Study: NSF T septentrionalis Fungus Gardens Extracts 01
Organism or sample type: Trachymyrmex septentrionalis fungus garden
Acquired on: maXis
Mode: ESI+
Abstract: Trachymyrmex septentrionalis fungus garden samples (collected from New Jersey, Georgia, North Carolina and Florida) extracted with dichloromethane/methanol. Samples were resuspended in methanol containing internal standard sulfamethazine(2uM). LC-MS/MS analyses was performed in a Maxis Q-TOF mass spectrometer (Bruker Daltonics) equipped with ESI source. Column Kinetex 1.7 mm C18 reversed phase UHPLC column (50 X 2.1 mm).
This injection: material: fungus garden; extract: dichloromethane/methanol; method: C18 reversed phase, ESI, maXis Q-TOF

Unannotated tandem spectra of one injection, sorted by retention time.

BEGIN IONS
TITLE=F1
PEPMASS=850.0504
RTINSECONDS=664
355.067 9
701.588 12
719.530 11
783.657 12
808.012 100
808.534 8
809.003 30
846.644 9
847.650 9
850.058 9
END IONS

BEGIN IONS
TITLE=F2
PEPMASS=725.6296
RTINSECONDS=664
191.176 29
209.192 100
219.211 30
227.201 26
237.221 61
417.369 45
435.386 78
446.401 37
463.409 72
464.419 54
END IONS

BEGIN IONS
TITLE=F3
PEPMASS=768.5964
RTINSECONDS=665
294.129 22
312.140 20
368.204 26
369.208 17
396.270 19
424.267 59
425.272 22
442.284 28
480.330 100
481.339 19
END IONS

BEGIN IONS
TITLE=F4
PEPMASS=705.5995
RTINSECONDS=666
279.198 10
304.156 7
322.174 8
408.366 8
434.294 9
435.285 8
591.388 7
639.513 7
645.510 12
705.596 100
END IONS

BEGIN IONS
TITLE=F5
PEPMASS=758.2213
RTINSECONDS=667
239.094 39
281.051 47
299.061 100
300.063 38
341.017 37
355.068 28
359.030 68
415.035 47
416.040 24
429.087 26
END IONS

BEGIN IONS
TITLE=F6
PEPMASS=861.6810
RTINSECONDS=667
271.177 5
282.177 5
373.211 13
374.212 10
624.554 6
720.515 9
849.075 5
853.591 6
859.843 5
861.680 100
END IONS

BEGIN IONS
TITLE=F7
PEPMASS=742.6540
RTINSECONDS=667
191.181 51
237.216 51
331.327 24
417.367 31
418.371 31
435.380 52
547.009 26
600.514 30
739.484 100
740.493 90
END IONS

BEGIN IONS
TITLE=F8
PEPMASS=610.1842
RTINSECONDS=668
239.094 33
267.000 16
281.049 21
285.009 44
299.063 44
355.070 100
356.070 37
357.070 19
400.991 14
418.997 18
END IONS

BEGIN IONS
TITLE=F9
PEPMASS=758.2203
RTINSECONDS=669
239.095 35
281.051 42
299.061 100
300.063 29
341.018 25
355.070 28
359.030 72
360.029 23
415.036 67
429.088 32
END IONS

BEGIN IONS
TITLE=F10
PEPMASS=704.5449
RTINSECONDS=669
245.119 17
286.144 62
304.154 49
322.165 100
350.160 50
434.287 72
435.295 25
462.285 59
546.416 21
704.547 43
END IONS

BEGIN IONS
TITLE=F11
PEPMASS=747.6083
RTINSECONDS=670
283.261 9
396.373 10
408.303 9
497.410 9
691.604 9
713.570 11
743.629 9
745.551 34
745.603 54
747.608 100
END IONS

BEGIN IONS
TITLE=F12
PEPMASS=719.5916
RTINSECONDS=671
306.133 16
579.532 16
599.496 21
680.617 20
701.597 65
702.580 29
703.582 23
716.613 17
717.592 22
719.597 100
END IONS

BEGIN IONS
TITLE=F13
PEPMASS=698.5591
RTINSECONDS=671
181.049 37
225.074 19
235.056 28
253.071 100
322.167 25
359.022 18
381.262 24
451.243 20
615.568 19
696.567 23
END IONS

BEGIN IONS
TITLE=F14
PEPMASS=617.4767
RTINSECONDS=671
189.161 16
283.108 20
287.016 19
324.274 17
358.068 16
359.070 21
573.368 16
614.560 21
615.481 25
617.475 100
END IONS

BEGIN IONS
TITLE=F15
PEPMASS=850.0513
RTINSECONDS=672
226.082 17
285.049 16
401.261 15
478.828 14
539.250 13
637.480 16
671.459 18
807.995 100
808.994 16
847.573 22
END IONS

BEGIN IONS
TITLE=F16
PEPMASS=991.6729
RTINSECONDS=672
215.187 24
255.103 20
301.116 25
365.122 27
665.431 20
694.500 21
817.323 23
989.664 39
990.151 21
991.669 100
END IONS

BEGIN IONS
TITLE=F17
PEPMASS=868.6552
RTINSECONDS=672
267.087 17
435.216 15
436.223 16
454.244 21
554.005 18
566.370 36
566.520 17
592.262 39
593.277 100
690.683 17
END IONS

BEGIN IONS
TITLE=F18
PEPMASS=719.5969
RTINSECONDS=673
247.201 27
460.327 50
587.564 26
701.581 72
702.579 79
703.602 49
716.559 46
717.528 36
717.597 40
719.598 100
END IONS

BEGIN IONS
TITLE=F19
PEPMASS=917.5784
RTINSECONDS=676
579.252 29
607.249 57
639.276 88
640.285 52
641.293 28
799.540 31
885.553 100
913.714 34
914.693 39
917.566 95
END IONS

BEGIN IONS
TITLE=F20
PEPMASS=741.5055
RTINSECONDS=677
243.204 10
271.226 10
347.277 9
377.324 14
403.379 10
426.383 10
599.497 10
641.946 9
721.562 10
741.507 100
END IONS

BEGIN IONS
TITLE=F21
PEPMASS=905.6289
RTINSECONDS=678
245.107 18
313.095 12
419.190 11
487.310 12
565.230 12
625.274 36
626.272 23
903.609 61
903.734 17
905.626 100
END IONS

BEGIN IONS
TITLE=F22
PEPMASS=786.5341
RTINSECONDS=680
495.268 58
496.270 24
551.330 100
552.330 31
553.328 12
607.388 97
608.396 32
609.398 9
663.455 35
664.454 25
END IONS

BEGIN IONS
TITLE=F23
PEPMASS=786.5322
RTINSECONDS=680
495.267 42
496.271 18
497.262 7
551.326 100
552.332 31
553.340 9
607.392 91
608.396 48
663.454 36
664.448 14
END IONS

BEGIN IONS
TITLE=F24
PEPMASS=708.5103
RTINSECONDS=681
495.269 54
496.261 13
551.329 100
552.334 36
553.332 16
607.388 80
608.392 26
609.407 10
663.453 21
664.459 21
END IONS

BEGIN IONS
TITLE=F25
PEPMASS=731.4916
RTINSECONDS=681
495.270 12
551.332 21
580.366 9
607.392 20
647.420 17
686.438 70
687.439 100
688.443 28
720.382 22
722.388 10
END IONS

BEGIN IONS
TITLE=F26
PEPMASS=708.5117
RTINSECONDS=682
439.204 17
495.264 100
496.272 20
551.328 91
552.333 43
553.332 16
607.393 75
608.392 50
663.455 31
687.439 13
END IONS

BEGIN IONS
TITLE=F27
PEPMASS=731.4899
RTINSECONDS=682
551.322 16
607.390 21
608.396 11
647.425 11
662.577 9
686.438 95
687.439 100
688.438 16
692.411 9
721.404 10
END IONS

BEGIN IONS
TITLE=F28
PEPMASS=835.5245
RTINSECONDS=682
173.078 60
223.065 52
225.066 32
297.084 32
355.070 100
356.071 88
357.067 31
371.094 32
372.105 32
685.434 64
END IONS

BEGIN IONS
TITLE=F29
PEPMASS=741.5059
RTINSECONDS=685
195.007 7
229.192 5
364.251 5
405.356 5
434.934 5
685.456 11
729.007 6
737.621 5
738.745 5
741.505 100
END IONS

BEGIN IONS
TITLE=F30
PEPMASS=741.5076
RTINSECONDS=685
187.148 3
321.239 4
333.206 5
342.167 5
379.325 3
422.248 4
425.655 3
685.441 8
739.578 6
741.505 100
END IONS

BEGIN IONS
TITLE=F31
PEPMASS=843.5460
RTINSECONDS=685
233.152 13
503.247 53
504.249 13
565.246 100
566.248 54
584.377 11
840.594 11
840.664 21
841.654 34
843.537 17
END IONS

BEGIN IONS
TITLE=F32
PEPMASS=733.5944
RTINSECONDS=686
263.240 6
331.265 6
336.237 6
412.415 6
495.260 8
669.486 6
701.562 7
731.412 10
731.605 18
733.593 100
END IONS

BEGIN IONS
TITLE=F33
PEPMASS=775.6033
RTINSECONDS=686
220.067 9
227.007 10
355.075 16
427.332 9
460.956 10
718.638 23
720.609 18
772.641 9
773.609 12
775.609 100
END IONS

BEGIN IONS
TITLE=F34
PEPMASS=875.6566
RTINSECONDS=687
217.108 18
281.149 12
349.165 17
421.199 12
553.268 17
872.612 20
873.656 33
873.747 12
873.815 11
875.651 100
END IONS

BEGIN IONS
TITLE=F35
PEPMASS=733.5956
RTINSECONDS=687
177.166 10
189.161 10
223.169 9
243.205 7
246.120 8
259.239 9
664.564 7
730.612 15
731.588 31
733.594 100
END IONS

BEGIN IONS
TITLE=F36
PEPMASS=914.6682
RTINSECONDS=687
231.209 6
275.093 7
421.212 6
575.264 7
635.472 8
638.290 10
858.736 7
885.541 9
912.642 25
914.675 100
END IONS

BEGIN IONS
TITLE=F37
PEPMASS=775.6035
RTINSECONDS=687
266.989 12
301.104 13
373.242 12
551.045 10
650.570 24
667.494 12
693.998 11
773.604 21
773.706 10
775.602 100
END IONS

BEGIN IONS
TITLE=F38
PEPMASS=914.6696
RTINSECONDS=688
267.136 9
311.111 16
496.350 8
560.313 9
745.615 11
803.573 13
911.651 9
911.711 8
912.659 32
914.667 100
END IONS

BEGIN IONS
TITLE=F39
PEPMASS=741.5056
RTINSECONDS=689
191.178 1
201.103 1
225.121 1
235.176 1
255.161 2
331.324 1
379.170 1
394.141 2
681.498 1
741.508 100
END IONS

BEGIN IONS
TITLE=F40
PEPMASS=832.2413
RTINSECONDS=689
221.082 20
239.095 38
281.051 20
285.008 21
299.060 52
300.063 25
355.072 100
356.069 31
359.028 23
415.038 21
END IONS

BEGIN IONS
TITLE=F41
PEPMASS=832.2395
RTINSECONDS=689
225.043 23
239.095 30
285.010 17
299.063 58
355.071 100
356.070 31
357.068 18
359.030 23
415.034 27
429.084 17
END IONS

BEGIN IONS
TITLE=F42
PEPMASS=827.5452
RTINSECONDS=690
239.093 32
299.060 53
355.070 53
373.080 19
415.041 36
418.992 26
477.317 28
824.650 21
825.632 20
827.547 100
END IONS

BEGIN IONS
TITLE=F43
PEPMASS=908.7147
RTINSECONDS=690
355.067 61
390.156 61
408.163 37
429.085 59
430.095 36
431.086 40
626.274 41
905.626 100
906.642 73
908.713 92
END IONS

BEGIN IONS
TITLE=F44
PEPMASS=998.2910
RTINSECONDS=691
281.055 20
299.065 22
341.016 19
355.070 100
356.072 26
357.070 26
359.029 22
371.099 24
429.087 51
430.096 25
END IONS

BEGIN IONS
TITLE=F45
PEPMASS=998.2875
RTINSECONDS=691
223.063 16
281.051 13
299.060 28
355.070 100
356.071 31
357.068 17
359.030 29
371.102 42
372.101 10
429.086 30
END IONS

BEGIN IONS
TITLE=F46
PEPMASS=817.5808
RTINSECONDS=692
277.071 5
295.082 9
314.099 9
369.153 6
662.546 10
706.528 8
707.510 6
814.530 6
814.603 7
817.583 100
END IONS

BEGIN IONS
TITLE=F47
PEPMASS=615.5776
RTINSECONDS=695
446.287 9
482.019 4
551.499 5
605.313 8
606.167 6
613.392 9
613.530 5
615.584 100
END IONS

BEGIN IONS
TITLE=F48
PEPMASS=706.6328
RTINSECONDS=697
183.135 17
191.185 18
250.061 21
263.180 18
301.070 16
579.986 17
607.380 17
642.521 18
667.576 20
706.625 100
END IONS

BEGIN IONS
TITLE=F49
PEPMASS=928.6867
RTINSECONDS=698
323.115 25
334.162 19
690.510 12
800.564 32
803.574 14
866.670 49
867.674 46
868.665 15
924.824 12
928.681 100
END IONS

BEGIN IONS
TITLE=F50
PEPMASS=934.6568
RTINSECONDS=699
228.156 13
575.410 13
659.252 14
705.551 18
866.667 80
867.669 100
868.671 18
877.721 24
931.682 23
932.727 24
END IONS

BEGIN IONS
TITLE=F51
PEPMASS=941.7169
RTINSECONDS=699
273.109 11
283.158 13
312.114 12
321.094 17
536.307 10
700.304 14
774.071 10
786.679 12
937.753 13
941.713 100
END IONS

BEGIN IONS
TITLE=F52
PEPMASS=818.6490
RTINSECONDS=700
193.042 13
504.411 14
537.247 69
538.258 36
548.389 19
706.531 18
707.521 14
815.556 31
816.536 21
818.651 100
END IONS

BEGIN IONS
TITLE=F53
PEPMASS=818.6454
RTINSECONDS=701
390.268 11
464.261 12
537.241 23
538.264 22
662.521 19
706.533 12
762.608 11
815.547 27
816.553 14
818.644 100
END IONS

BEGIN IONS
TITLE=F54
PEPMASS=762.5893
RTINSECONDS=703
464.266 5
494.355 4
520.325 4
538.335 5
606.469 9
650.466 18
651.468 8
652.470 3
701.559 5
762.586 100
END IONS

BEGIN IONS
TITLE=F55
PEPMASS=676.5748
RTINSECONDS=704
331.098 7
347.224 7
351.201 7
369.346 7
468.533 8
476.996 8
503.441 7
541.484 9
673.646 7
676.580 100
END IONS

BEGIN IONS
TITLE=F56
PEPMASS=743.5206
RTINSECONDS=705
462.422 9
676.384 11
676.588 100
677.593 61
678.581 16
699.570 9
739.691 9
741.479 14
741.651 8
743.516 35
END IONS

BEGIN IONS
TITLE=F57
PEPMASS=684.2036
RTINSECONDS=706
225.046 26
239.095 38
341.017 56
355.071 67
356.071 23
359.028 100
360.031 43
361.025 18
418.996 19
429.087 34
END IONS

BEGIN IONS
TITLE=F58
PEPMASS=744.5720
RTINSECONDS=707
242.066 5
433.223 3
676.583 100
677.589 49
678.587 12
679.584 3
699.578 3
741.680 4
742.539 4
742.629 4
END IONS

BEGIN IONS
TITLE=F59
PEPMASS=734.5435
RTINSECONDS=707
195.108 2
364.364 3
488.304 3
537.406 3
676.585 100
676.794 3
677.586 37
678.593 8
697.532 4
732.602 5
END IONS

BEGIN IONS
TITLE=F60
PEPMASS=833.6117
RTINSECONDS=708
239.100 4
267.085 7
268.090 5
285.095 18
721.479 6
773.600 14
797.621 8
798.624 5
831.593 30
833.611 100
END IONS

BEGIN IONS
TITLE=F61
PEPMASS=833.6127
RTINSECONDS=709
195.100 3
221.075 2
267.085 16
285.096 22
551.267 5
721.480 2
773.589 10
797.619 4
831.595 13
833.610 100
END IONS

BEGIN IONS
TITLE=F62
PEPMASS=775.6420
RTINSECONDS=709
184.074 10
335.217 8
355.067 12
556.992 8
693.994 8
701.596 9
719.593 21
720.596 10
773.614 13
775.639 100
END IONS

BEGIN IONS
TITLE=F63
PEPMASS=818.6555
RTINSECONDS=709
248.125 9
507.836 8
662.540 8
706.528 13
750.657 26
751.659 26
752.669 8
816.545 11
816.896 8
818.652 100
END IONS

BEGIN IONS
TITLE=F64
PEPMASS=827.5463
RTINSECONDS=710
195.103 11
205.086 11
221.091 11
267.085 45
285.095 48
548.245 22
549.247 100
550.251 20
551.251 12
827.543 29
END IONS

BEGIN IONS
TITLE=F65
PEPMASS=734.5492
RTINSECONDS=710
621.489 14
676.584 100
677.575 18
678.594 23
685.530 12
715.583 15
731.465 12
731.570 14
732.588 20
732.638 17
END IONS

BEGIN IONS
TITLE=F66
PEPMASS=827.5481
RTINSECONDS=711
265.067 12
267.086 50
283.082 13
285.093 21
548.245 13
549.252 100
550.252 24
551.267 12
799.567 10
827.555 25
END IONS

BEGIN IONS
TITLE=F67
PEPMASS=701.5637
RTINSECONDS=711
239.125 23
293.201 18
300.289 28
360.031 23
452.289 18
533.318 22
597.398 19
698.952 29
699.645 20
701.564 100
END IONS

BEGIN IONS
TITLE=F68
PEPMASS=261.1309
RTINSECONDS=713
219.126 13
220.145 12
235.093 14
261.133 100
END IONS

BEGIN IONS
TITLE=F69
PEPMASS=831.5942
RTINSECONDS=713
249.073 10
262.248 17
267.088 22
281.048 8
283.092 8
285.099 16
549.264 11
551.260 8
720.477 8
831.596 100
END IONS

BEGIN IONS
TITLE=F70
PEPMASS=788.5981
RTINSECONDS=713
184.072 12
192.190 11
521.338 10
657.467 10
701.581 13
702.584 10
719.620 12
720.612 100
721.616 40
722.620 10
END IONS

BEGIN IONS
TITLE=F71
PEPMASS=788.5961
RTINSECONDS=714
264.034 13
418.252 38
534.353 11
701.587 17
703.868 11
719.591 20
720.610 100
721.606 37
766.765 11
786.533 14
END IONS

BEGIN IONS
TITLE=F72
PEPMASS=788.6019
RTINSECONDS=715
225.090 12
418.255 13
420.383 11
470.279 8
702.585 16
719.605 15
720.612 100
721.609 80
722.626 19
729.610 14
END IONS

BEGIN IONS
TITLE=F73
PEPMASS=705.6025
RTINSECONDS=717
359.017 17
451.309 14
458.331 22
634.564 19
641.528 14
647.575 16
702.544 19
702.578 16
703.573 19
705.606 100
END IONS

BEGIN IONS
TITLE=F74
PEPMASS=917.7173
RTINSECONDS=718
435.205 5
593.285 5
594.268 6
637.495 7
639.274 13
789.982 5
848.643 6
848.704 5
914.713 6
917.727 100
END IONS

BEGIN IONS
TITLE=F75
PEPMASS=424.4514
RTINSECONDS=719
199.153 9
233.075 6
237.111 10
263.134 9
321.142 14
424.450 100
END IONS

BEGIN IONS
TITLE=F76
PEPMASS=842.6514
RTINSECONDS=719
251.087 3
449.044 3
708.615 3
721.608 3
728.495 3
731.542 3
785.587 3
804.653 3
840.632 26
842.647 100
END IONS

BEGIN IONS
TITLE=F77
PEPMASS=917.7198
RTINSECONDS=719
319.225 6
374.224 6
417.207 11
579.219 8
594.273 6
607.256 6
639.253 10
848.647 6
899.529 7
917.718 100
END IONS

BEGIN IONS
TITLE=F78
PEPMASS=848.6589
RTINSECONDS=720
355.076 11
371.097 9
692.517 8
808.002 38
809.007 9
844.656 14
845.599 21
845.668 14
846.616 32
848.662 100
END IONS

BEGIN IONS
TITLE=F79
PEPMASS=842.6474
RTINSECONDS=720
244.130 3
336.144 3
351.214 3
369.225 4
459.173 3
728.497 5
730.511 7
839.683 3
840.635 26
842.647 100
END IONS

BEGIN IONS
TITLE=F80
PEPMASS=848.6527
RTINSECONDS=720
308.227 4
369.224 6
722.614 5
793.593 9
808.000 20
813.619 6
844.651 7
845.618 15
846.603 14
848.657 100
END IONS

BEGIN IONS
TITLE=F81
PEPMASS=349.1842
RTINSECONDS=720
238.078 6
285.138 6
288.231 13
307.132 10
347.172 13
347.251 8
349.185 100
END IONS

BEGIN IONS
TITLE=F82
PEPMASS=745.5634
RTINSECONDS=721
239.058 7
241.071 6
293.182 5
521.310 8
605.550 4
633.430 31
634.431 13
741.568 4
743.583 10
745.558 100
END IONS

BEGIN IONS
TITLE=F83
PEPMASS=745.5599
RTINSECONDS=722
239.055 2
241.062 4
257.068 2
521.310 3
633.430 19
634.431 6
635.449 3
676.586 2
686.365 2
745.561 100
END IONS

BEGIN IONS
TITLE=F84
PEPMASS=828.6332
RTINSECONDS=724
250.145 5
262.251 26
278.139 4
350.195 9
391.282 41
481.341 6
575.424 12
576.426 10
628.600 9
828.631 100
END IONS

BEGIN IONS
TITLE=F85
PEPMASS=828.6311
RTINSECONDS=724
207.132 6
262.255 13
263.231 6
263.261 6
391.284 37
392.285 7
575.430 6
576.430 7
630.612 6
828.633 100
END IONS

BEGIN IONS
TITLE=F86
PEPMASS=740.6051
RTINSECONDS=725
221.044 28
239.054 100
240.060 22
241.065 12
257.066 18
549.486 14
556.636 9
575.498 11
599.510 26
600.509 23
END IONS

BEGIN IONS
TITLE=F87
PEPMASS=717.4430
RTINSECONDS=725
229.143 8
295.688 8
438.200 11
461.202 33
573.486 13
575.504 15
599.500 10
603.524 8
656.364 9
717.442 100
END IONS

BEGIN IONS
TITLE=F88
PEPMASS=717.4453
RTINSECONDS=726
437.202 17
438.214 15
461.201 35
462.192 19
575.495 34
578.517 20
597.487 18
599.500 17
603.546 12
717.442 100
END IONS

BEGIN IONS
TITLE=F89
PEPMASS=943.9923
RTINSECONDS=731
315.806 14
617.561 15
664.629 54
665.628 21
682.633 100
683.629 38
696.812 15
710.772 15
897.398 13
943.996 98
END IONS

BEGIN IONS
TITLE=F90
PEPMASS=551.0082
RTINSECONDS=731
269.994 85
397.960 53
421.496 59
425.983 51
433.473 80
439.741 53
442.478 100
453.989 47
462.986 79
545.897 54
END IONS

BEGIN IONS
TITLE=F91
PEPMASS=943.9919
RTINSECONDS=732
265.254 7
289.174 9
289.918 9
637.403 8
664.621 15
682.640 21
724.409 7
731.377 8
762.755 7
943.992 100
END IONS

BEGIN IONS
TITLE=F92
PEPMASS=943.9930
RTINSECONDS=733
210.967 7
232.891 9
346.971 7
480.492 6
646.620 6
681.645 9
682.639 18
747.696 7
838.934 9
943.993 100
END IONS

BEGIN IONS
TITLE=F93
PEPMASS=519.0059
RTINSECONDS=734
306.905 53
312.972 39
391.106 40
404.496 46
411.713 39
424.480 100
432.499 38
442.487 39
451.488 91
480.478 84
END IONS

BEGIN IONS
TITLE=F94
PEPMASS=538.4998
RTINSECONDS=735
271.953 44
410.244 51
411.230 38
416.746 37
428.288 42
430.835 52
447.964 33
480.043 35
498.499 100
526.693 38
END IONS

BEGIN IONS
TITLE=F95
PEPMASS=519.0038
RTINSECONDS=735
368.970 77
395.983 50
409.280 44
424.378 31
424.476 40
442.492 100
442.984 31
451.496 54
507.516 50
509.927 35
END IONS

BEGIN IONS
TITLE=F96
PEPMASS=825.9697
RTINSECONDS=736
248.902 11
304.847 7
510.708 8
643.986 9
696.294 7
702.586 9
709.131 8
746.693 8
823.022 7
825.967 100
END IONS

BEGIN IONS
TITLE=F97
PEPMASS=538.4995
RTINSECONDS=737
214.917 100
262.924 57
328.369 50
377.466 49
386.476 56
421.415 63
424.506 50
441.478 54
498.487 57
510.925 53
END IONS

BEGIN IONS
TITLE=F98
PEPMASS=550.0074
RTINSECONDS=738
184.955 40
329.996 46
397.958 43
453.974 75
462.976 41
464.258 50
475.741 40
505.879 46
539.659 49
545.951 100
END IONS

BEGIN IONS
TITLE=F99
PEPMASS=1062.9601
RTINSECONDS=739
508.650 14
766.695 15
882.010 14
977.956 33
995.940 40
1021.936 100
1022.282 15
1022.954 50
1039.955 99
1040.924 14
END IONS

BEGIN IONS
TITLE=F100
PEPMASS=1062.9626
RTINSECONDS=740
308.864 14
922.003 25
977.939 29
996.952 16
996.984 21
1021.929 73
1022.954 45
1039.940 100
1040.961 27
1057.949 15
END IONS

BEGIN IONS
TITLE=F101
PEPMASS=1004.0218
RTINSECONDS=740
233.894 6
548.290 10
619.005 6
677.975 6
703.167 9
738.465 7
922.010 30
943.989 100
945.008 18
997.981 6
END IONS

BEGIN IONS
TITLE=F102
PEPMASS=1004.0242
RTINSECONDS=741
274.827 15
289.924 9
306.985 8
461.900 8
819.724 10
874.157 10
916.914 9
922.012 8
943.995 100
944.993 33
END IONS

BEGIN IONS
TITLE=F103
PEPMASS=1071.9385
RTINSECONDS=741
922.020 34
1011.919 75
1013.893 100
1029.920 91
1030.916 23
1031.924 31
1047.931 43
1048.962 22
1049.909 41
1050.006 28
END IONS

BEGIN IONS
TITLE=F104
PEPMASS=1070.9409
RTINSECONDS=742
923.020 40
1011.903 100
1011.968 26
1012.911 42
1013.903 24
1027.936 21
1029.909 54
1030.940 34
1031.906 53
1047.935 61
END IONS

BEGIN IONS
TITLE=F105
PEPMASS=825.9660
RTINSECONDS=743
249.899 6
511.263 6
524.691 6
546.193 6
573.664 5
602.951 6
639.651 5
749.765 6
822.008 6
825.966 100
END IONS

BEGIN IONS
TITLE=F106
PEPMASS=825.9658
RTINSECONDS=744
248.894 5
484.788 4
603.635 4
711.899 4
786.035 5
822.009 14
822.579 5
823.041 7
824.012 6
825.961 100
END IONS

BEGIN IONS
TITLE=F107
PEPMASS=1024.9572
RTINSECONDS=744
785.697 24
862.464 21
898.913 24
922.013 38
983.940 54
1001.932 100
1002.928 31
1003.921 41
1005.954 36
1011.947 23
END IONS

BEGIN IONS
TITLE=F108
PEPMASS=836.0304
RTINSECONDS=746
409.056 9
605.874 10
639.739 15
671.964 10
675.981 12
701.397 18
808.005 100
809.000 30
833.554 14
836.031 63
END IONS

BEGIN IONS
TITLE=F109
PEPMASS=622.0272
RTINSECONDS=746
196.998 17
331.976 17
349.968 20
427.279 18
452.946 20
455.991 20
462.349 18
479.402 21
539.996 15
622.027 100
END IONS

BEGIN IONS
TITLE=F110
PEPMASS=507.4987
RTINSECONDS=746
233.796 28
248.956 24
391.073 27
395.480 100
405.387 25
424.476 44
442.490 32
480.488 45
480.890 24
494.941 28
END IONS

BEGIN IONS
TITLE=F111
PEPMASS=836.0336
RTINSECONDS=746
346.053 19
359.816 26
606.282 13
609.287 18
619.816 14
623.064 13
671.030 14
808.006 100
809.001 26
836.028 91
END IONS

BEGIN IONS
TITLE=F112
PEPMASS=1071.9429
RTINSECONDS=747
524.281 25
921.994 42
922.041 47
1011.916 75
1012.902 28
1013.900 49
1029.916 100
1047.921 39
1047.987 24
1049.920 34
END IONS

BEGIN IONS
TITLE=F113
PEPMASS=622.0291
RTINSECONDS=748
248.910 19
264.901 14
393.964 15
415.978 22
430.067 14
498.060 18
513.798 15
514.321 19
586.843 19
622.032 100
END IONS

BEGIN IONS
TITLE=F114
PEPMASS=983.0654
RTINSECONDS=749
443.979 12
465.861 11
483.846 12
570.919 12
629.180 10
751.852 11
807.444 14
898.936 10
922.011 100
923.015 17
END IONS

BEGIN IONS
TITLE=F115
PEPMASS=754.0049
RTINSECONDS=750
244.925 13
407.964 16
432.875 13
512.839 13
631.907 13
675.856 15
711.958 100
712.958 30
713.966 56
714.070 13
END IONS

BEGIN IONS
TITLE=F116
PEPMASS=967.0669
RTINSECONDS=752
277.033 12
600.736 10
677.977 13
738.613 11
781.544 12
833.821 12
881.988 14
918.565 16
922.008 100
922.994 26
END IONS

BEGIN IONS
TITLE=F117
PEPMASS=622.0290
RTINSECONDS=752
230.902 15
400.011 13
416.853 11
436.437 13
450.946 15
471.295 14
522.441 13
540.013 20
546.805 12
622.037 100
END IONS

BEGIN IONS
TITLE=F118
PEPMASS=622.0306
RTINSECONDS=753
247.088 11
265.894 10
352.018 11
355.373 15
405.849 11
412.798 13
510.844 24
537.144 10
587.815 12
622.027 100
END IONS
